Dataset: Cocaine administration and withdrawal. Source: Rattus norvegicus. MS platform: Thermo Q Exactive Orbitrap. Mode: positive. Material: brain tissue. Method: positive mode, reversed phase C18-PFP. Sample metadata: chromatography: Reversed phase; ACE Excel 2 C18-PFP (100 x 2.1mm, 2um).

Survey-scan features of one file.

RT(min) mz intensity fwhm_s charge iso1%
3.35 846.6 3.8e4 2 - -
3.35 707.5 9.8e4 3 - -
3.35 702.7 8.5e4 3 1 26
3.35 876.0 4.8e4 3 - -
3.35 683.6 4.2e4 2 - -
3.35 867.4 3.4e4 3 - -
3.36 197.0 9.4e4 5 - -
3.36 645.2 7.8e4 3 1 17
3.36 707.3 6.5e4 4 - -
3.36 753.1 6.2e4 3 - -
3.36 280.1 4.8e4 3 - -
3.36 840.5 3.8e4 3 1 62
3.36 350.2 3.7e4 3 - -
3.37 214.0 9.4e4 5 - -
3.37 859.9 5.6e4 3 - -
3.37 175.0 4.1e4 19 - -
3.37 838.7 3.9e4 3 1 70
3.37 821.9 3.3e4 2 - -
3.37 770.4 3.1e4 2 - -
3.37 594.3 2.9e4 4 - -
3.38 948.5 4.4e4 3 - -
3.38 896.1 4.3e4 3 1 81
3.38 795.4 3.8e4 2 - -
3.38 265.2 3.6e4 3 - -
3.38 378.1 3.5e4 2 - -
3.38 206.9 3.5e4 19 - -
3.38 802.4 3.0e4 4 - -
3.38 828.6 4.4e4 3 - -
3.38 685.6 3.2e4 4 - -
3.39 760.7 1.3e5 3 1 25
3.39 791.2 5.1e4 4 1 56
3.39 315.8 4.3e4 3 - -
3.39 613.5 3.9e4 2 1 55
3.39 757.8 3.1e4 6 - -
3.40 889.2 4.1e4 3 - -
3.40 591.4 3.3e4 3 - -
3.40 912.2 2.8e4 3 - -
3.40 895.1 3.1e4 2 - -
3.40 996.5 2.8e4 5 1 71
3.41 184.2 1.3e5 2 - -
3.41 817.7 1.2e5 3 - -
3.41 292.2 5.6e4 2 - -
3.41 278.0 3.3e4 4 - -
3.41 889.9 3.0e4 3 - -
3.41 829.4 2.9e4 3 - -
3.41 884.7 2.9e4 4 1 84
3.41 983.2 2.8e4 8 1 41
3.42 831.6 7.8e4 3 - -
3.42 830.9 5.4e4 5 - -
3.42 676.3 5.3e4 2 - -
3.42 953.4 4.9e4 3 1 49
3.42 355.2 4.5e4 3 - -
3.42 244.1 4.3e4 3 - -
3.43 372.3 6.0e4 2 - -
3.43 918.9 3.9e4 5 - -
3.43 881.9 3.0e4 4 - -
3.43 859.1 2.9e4 1 - -
3.43 952.5 4.7e4 5 - -
3.43 909.3 3.4e4 3 - -
3.43 751.7 3.1e4 2 - -
3.43 719.9 3.0e4 3 1 63
3.44 697.4 1.2e5 4 - -
3.44 377.2 4.7e4 2 - -
3.44 269.1 3.3e4 3 - -
3.44 931.7 3.0e4 3 - -
3.45 697.1 1.2e5 3 - -
3.45 469.0 6.8e4 3 - -
3.45 882.4 4.4e4 7 - -
3.45 804.9 4.0e4 2 - -
3.45 195.1 7.9e4 21 - -
3.45 208.2 4.1e4 2 - -
3.45 131.2 3.6e4 5 - -
3.45 735.6 3.4e4 2 - -
3.46 187.0 8.3e4 20 - -
3.46 755.6 2.9e4 9 - -
3.47 326.8 5.1e4 3 - -
3.47 726.6 4.8e4 3 - -
3.47 732.5 3.1e4 3 - -
3.47 318.2 3.5e4 2 - -
3.47 157.2 3.1e4 24 - -
3.47 986.0 2.9e4 2 - -
3.48 166.2 1.4e5 2 - -
3.48 884.3 1.1e5 2 1 30
3.48 883.3 8.1e4 2 - -
3.48 748.5 3.2e4 3 - -
3.48 94.3 3.1e4 18 - -
3.49 598.9 1.2e5 3 1 32
3.49 445.9 1.2e5 3 - -
3.49 352.2 1.1e5 2 1 29
3.49 708.5 1.0e5 2 1 45
3.49 603.9 1.0e5 3 - -
3.49 449.8 8.5e4 2 1 33
3.49 605.9 7.6e4 2 - -
3.49 784.8 6.3e4 3 - -
3.49 657.5 6.2e4 2 - -
3.49 447.0 5.8e4 3 - -
3.49 313.0 5.7e4 3 - -
3.49 424.2 5.7e4 3 - -
3.49 448.0 5.0e4 3 - -
3.49 919.7 4.9e4 3 - -
